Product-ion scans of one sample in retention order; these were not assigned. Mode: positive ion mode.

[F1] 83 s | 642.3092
Ion m/z|INTENSITY
104.1091|52
195.0500|28
343.1925|86
343.2086|31
463.1952|11
479.1875|105
523.1940|34
523.2292|40
526.2600|90
526.2830|32
582.2830|255
582.3079|66
642.3073|999

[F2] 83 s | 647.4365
Ion m/z|INTENSITY
104.1077|156
184.0694|16
195.0313|8
217.0180|17
299.1398|10
453.0883|6
503.3323|20
558.2758|28
586.1952|43
587.2217|29
629.2792|15
630.2952|15
647.4371|999

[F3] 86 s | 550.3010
Ion m/z|INTENSITY
104.1084|243
125.0008|55
161.0191|105
166.0647|48
184.0728|999
185.0769|269
186.0782|205
195.0340|61
203.0098|150
262.0881|80
319.2017|92
367.2803|68
393.0816|71
410.1866|72
447.2502|113
455.1868|123
491.2755|996
498.7508|84
507.2351|111
519.7300|63
533.2328|64
550.3039|985

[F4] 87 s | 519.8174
Ion m/z|INTENSITY
86.0994|40
104.1079|75
104.1251|53
125.0025|64
146.9861|66
184.0727|999
313.2719|92
314.2757|46
460.2497|315
502.3242|612

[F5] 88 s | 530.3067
Ion m/z|INTENSITY
103.0408|46
119.0856|50
203.1789|66
225.1057|49
389.2693|999
471.2450|69
471.2589|58
479.1826|105
520.3359|55

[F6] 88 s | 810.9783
Ion m/z|INTENSITY
104.1021|33
104.1099|37
184.0740|35
518.3323|58
520.3398|15
539.3124|30
539.8105|30
539.8400|60
540.3207|199
582.2781|15
617.1837|32
793.5264|36
810.9793|999

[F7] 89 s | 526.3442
Ion m/z|INTENSITY
104.1075|158
131.0081|14
146.9827|22
161.0224|72
195.0275|17
211.1505|17
311.2391|21
311.2603|31
313.2881|21
337.2672|55
354.2758|50
385.2809|339
425.1542|268
443.1554|75
448.3438|25
467.2766|250
467.3004|124
508.2830|177
508.3106|60
526.3455|999

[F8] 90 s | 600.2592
Ion m/z|INTENSITY
59.0641|209
59.0846|11
104.1126|12
479.1895|111
518.3236|16
540.2681|16
542.3209|26
559.1589|128
600.2570|999

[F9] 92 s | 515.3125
Ion m/z|INTENSITY
86.0979|22
104.1069|71
125.0061|16
162.9476|58
184.0781|13
195.0372|21
198.8828|12
217.0196|15
236.9723|17
237.0835|13
239.2473|15
240.1008|163
242.9114|34
295.1867|15
313.2749|113
383.1527|11
431.1990|29
478.2534|19
478.3206|31
478.3383|25
485.7803|40
515.3144|999

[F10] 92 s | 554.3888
Ion m/z|INTENSITY
184.0733|502
496.3398|999
554.3911|107

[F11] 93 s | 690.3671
Ion m/z|INTENSITY
184.0731|294
496.3386|999
690.3660|174

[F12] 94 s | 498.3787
Ion m/z|INTENSITY
86.0989|55
104.1088|168
124.9990|93
184.0733|999
185.0762|599
185.0966|49
186.0773|432
315.2773|53
421.2686|79
480.3360|297
480.3706|44

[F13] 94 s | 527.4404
Ion m/z|INTENSITY
59.0585|116
59.0654|426
104.1107|231
184.0721|859
195.0344|211
241.1057|78
426.1490|416
426.1708|416
426.1977|312
468.3134|218
497.7781|449
510.3225|999

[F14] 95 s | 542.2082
Ion m/z|INTENSITY
57.0730|11
147.0177|9
205.0400|10
215.1427|16
223.0497|118
241.0547|17
271.2049|27
279.1144|33
297.1288|74
353.1885|13
354.0577|40
430.0905|22
483.2434|63
483.2946|16
486.1479|172
542.2063|999

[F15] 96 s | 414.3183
Ion m/z|INTENSITY
71.0883|91
85.1011|110
121.0645|234
121.0805|87
133.0841|128
135.0815|55
148.8855|58
165.0920|235
209.1197|69
252.2177|76
271.1559|999
317.3136|57
397.2956|919

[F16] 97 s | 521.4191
Ion m/z|INTENSITY
104.1082|121
104.1194|29
111.0468|30
124.9988|46
135.1178|26
184.0728|652
185.0758|139
263.2314|36
316.2804|60
375.3516|76
391.3571|111
461.1879|80
461.2536|145
462.2560|459
467.3886|36
478.3475|37
485.4029|62
503.3329|42
503.4014|122
503.4224|40
503.4478|50
521.4225|999

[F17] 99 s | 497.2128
Ion m/z|INTENSITY
86.0986|47
104.1080|207
124.9999|75
184.0735|999
185.0759|222
258.1113|43
314.2776|81
478.3294|210
479.3343|388

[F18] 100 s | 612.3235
Ion m/z|INTENSITY
104.1090|61
419.1927|109
431.1820|102
478.2524|220
478.3331|58
478.3521|75
515.3118|999
515.3633|40
534.2830|67
552.2647|134

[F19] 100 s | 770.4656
Ion m/z|INTENSITY
104.1076|147
184.0713|77
478.3271|180
496.3445|230
496.3663|36
673.2651|33
770.4746|999

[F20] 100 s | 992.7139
Ion m/z|INTENSITY
184.0737|133
478.3286|71
479.3334|72
496.3409|999
497.3448|918
599.4423|47
600.4443|72
989.5244|99

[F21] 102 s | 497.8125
Ion m/z|INTENSITY
86.0989|63
104.1085|234
105.1115|70
125.0007|97
184.0736|999
185.0772|286
314.2763|57
479.3331|409

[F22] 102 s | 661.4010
Ion m/z|INTENSITY
104.1070|83
184.0749|83
195.0389|58
217.0155|131
431.1905|230
482.7333|776
482.7766|52
534.2883|999
601.2941|77
631.2942|60
661.3934|381

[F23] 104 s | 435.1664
Ion m/z|INTENSITY
83.0465|21
117.0107|78
147.0204|31
159.0171|49
165.0308|309
183.0407|346
229.0007|500
229.0217|23
314.9822|46
375.1765|135
379.0974|131
379.1186|25
417.1704|63
435.1673|999

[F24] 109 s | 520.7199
Ion m/z|INTENSITY
104.1084|252
125.0031|138
184.0734|999
337.2753|202
377.2683|53
502.3203|401

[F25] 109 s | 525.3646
Ion m/z|INTENSITY
104.1081|47
105.1116|24
106.1102|11
124.9963|7
126.0061|7
127.0024|7
184.0743|151
185.0758|115
186.0789|106
187.0808|24
340.2922|8
507.3477|88
523.7032|10
525.3658|999

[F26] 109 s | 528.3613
Ion m/z|INTENSITY
104.1077|67
161.0244|25
339.2918|48
345.3001|68
425.2649|39
427.0143|31
469.2907|599
469.3310|30
498.7836|45
528.3660|999

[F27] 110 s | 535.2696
Ion m/z|INTENSITY
59.0635|383
414.9573|128
517.3616|122
535.2737|999

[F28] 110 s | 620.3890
Ion m/z|INTENSITY
86.1000|24
104.1086|183
162.9491|54
184.0750|267
321.2088|132
441.2040|44
445.2053|153
457.2050|186
501.2278|239
504.2777|337
560.2278|71
560.3030|585
618.3333|29
618.3592|64
620.3908|999

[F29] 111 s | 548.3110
Ion m/z|INTENSITY
86.0991|51
184.0738|446
481.9961|122
488.2021|92
489.2275|245
548.3081|999

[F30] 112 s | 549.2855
Ion m/z|INTENSITY
59.0633|155
59.0767|59
184.0767|105
195.0355|22
228.9998|26
435.1781|52
547.5848|27
549.2892|999

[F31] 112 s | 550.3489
Ion m/z|INTENSITY
59.0654|37
86.0967|31
184.0735|688
228.9987|30
550.3495|999

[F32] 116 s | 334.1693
Ion m/z|INTENSITY
140.0680|430
146.8723|122
148.8917|237
222.0618|40
232.9847|413
281.2488|146
293.0034|201
293.0204|69
299.2198|69
334.1691|999

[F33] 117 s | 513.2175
Ion m/z|INTENSITY
232.9806|134
319.1946|102
457.1526|999
513.2182|934

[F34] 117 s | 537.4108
Ion m/z|INTENSITY
229.0043|89
256.1637|58
277.2122|60
319.2049|48
339.2505|91
435.1647|56
436.1756|66
477.1859|999
495.1946|100
537.4128|951

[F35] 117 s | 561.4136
Ion m/z|INTENSITY
104.1090|26
208.0426|13
281.1710|46
283.1920|23
354.0444|9
367.1384|18
502.2318|92
561.4109|999

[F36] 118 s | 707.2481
Ion m/z|INTENSITY
217.0167|63
324.9081|93
427.0143|636
445.0211|65
457.1542|870
513.2183|545
707.2504|999

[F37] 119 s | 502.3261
Ion m/z|INTENSITY
104.1080|76
104.1232|28
443.2527|627
459.2485|155
461.2882|26
502.3236|999

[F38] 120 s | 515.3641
Ion m/z|INTENSITY
104.1090|171
124.9985|148
160.0177|36
166.0617|69
184.0738|773
195.0390|95
232.9803|52
233.9901|39
234.9784|91
327.2944|158
433.2814|88
458.1629|145
459.1533|822
492.3495|156
515.3632|999

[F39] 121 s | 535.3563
Ion m/z|INTENSITY
104.1078|196
316.9428|55
327.2844|55
329.3048|130
341.2697|94
377.0975|59
473.2500|44
473.2730|155
475.1986|267
475.2767|275
476.2743|999
504.3392|92
505.7848|92
517.4223|70

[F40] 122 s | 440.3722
Ion m/z|INTENSITY
81.0717|28
85.0295|57
113.1368|17
184.0733|42
267.2795|25
275.1621|103
319.1853|167
320.1931|260
320.2098|56
370.2117|150
381.3007|30
405.3330|313
440.3753|999

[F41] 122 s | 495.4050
Ion m/z|INTENSITY
121.1006|108
135.1143|170
189.1643|67
195.0442|102
229.0117|74
259.0634|79
319.2080|87
359.2997|139
431.3761|51
435.1652|76
435.1799|102
441.3775|667
459.3785|411
459.4029|105
477.1812|160
477.3908|999
477.4085|214
495.4004|851

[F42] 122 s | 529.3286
Ion m/z|INTENSITY
86.0994|26
104.1074|79
124.9983|8
138.9691|8
162.9460|44
162.9670|9
192.9654|14
240.0974|16
286.9485|23
316.9526|34
327.2896|55
335.1234|19
433.1989|29
433.2077|36
445.2031|78
470.2734|67
490.7778|31
492.2827|54
492.3422|165
499.8017|69
527.6378|32
529.3294|999

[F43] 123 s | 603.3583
Ion m/z|INTENSITY
116.9678|132
195.0360|999
603.3574|199

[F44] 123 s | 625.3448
Ion m/z|INTENSITY
217.0164|290
237.0863|109
431.1057|40
431.3129|999
625.3410|579

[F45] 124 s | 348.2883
Ion m/z|INTENSITY
195.0390|65
307.1933|999
313.2754|102
325.2078|90
331.2592|49
348.2884|970

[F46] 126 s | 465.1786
Ion m/z|INTENSITY
113.0015|70
117.0092|33
147.0198|53
165.0305|26
195.0417|142
213.0523|413
223.0607|40
259.0131|590
283.0557|28
373.1146|24
409.1130|34
465.1796|999

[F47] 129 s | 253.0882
Ion m/z|INTENSITY
59.0642|453
116.9684|837
134.9790|64
195.0361|999
253.0880|92

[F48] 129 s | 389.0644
Ion m/z|INTENSITY
116.9681|374
134.9783|50
195.0360|999
371.0541|167
389.0641|46

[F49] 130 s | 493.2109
Ion m/z|INTENSITY
223.0532|126
271.2087|97
279.1155|127
321.0299|211
335.1759|228
377.0927|422
433.1535|999

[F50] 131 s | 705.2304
Ion m/z|INTENSITY
217.0172|457
455.1355|230
511.1991|894
705.2287|999

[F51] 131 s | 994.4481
Ion m/z|INTENSITY
377.0936|249
433.1556|411
489.2159|999
506.2441|338
865.2950|101
921.3757|86
977.4301|103
994.4556|423

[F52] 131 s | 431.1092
Ion m/z|INTENSITY
116.9686|138
195.0361|561
237.0826|999
431.1078|272

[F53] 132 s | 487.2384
Ion m/z|INTENSITY
146.8734|83
148.8927|153
217.1047|62
232.9855|200
235.1082|228
281.0719|176
293.2202|54
324.9019|57
427.0114|999
427.2157|130
487.2325|540

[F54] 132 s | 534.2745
Ion m/z|INTENSITY
244.9947|52
321.0284|56
377.0950|300
433.1530|999
489.2125|41
534.2783|474

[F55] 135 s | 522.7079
Ion m/z|INTENSITY
104.1076|199
125.0020|113
184.0747|999
388.3596|58
408.3217|59
444.3810|62
445.2648|103
468.3783|63
486.3978|108
486.4110|43
504.3382|278
504.4106|710
504.4343|44
504.4542|66
505.4352|44

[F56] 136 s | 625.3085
Ion m/z|INTENSITY
104.1086|17
162.9424|9
195.0374|7
237.0857|11
240.1024|16
295.1957|8
431.0171|10
431.1726|39
431.2382|15
475.2170|15
505.1356|16
505.1927|16
505.2212|5
506.2966|5
511.1406|11
566.3372|11
589.3052|29
607.0291|17
623.3353|10
625.3126|999

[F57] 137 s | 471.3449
Ion m/z|INTENSITY
217.0170|79
290.9213|91
310.1720|118
411.0353|326
430.1462|83
453.1812|999
471.3416|973

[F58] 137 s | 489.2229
Ion m/z|INTENSITY
148.8866|96
232.9812|562
250.9921|50
295.0035|65
295.2234|140
377.0930|37
429.1521|39
489.2186|999

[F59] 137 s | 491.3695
Ion m/z|INTENSITY
59.0660|19
116.9675|83
177.0211|43
195.0360|199
211.1293|70
232.9804|92
234.9778|25
235.0810|234
252.0200|13
303.2353|56
333.1673|37
431.1093|17
431.1313|33
433.2565|42
449.1321|68
473.3830|140
489.7874|71
491.3694|999

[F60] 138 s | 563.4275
Ion m/z|INTENSITY
59.0624|7
162.9525|24
283.1722|14
283.1842|14
295.1931|9
339.2506|120
502.6690|18
504.2561|103
545.4141|19
561.5538|25
563.4264|999

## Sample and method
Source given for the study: Homo sapiens/Rattus norvegicus
Sample: method: QTOF positive mode
Dataset: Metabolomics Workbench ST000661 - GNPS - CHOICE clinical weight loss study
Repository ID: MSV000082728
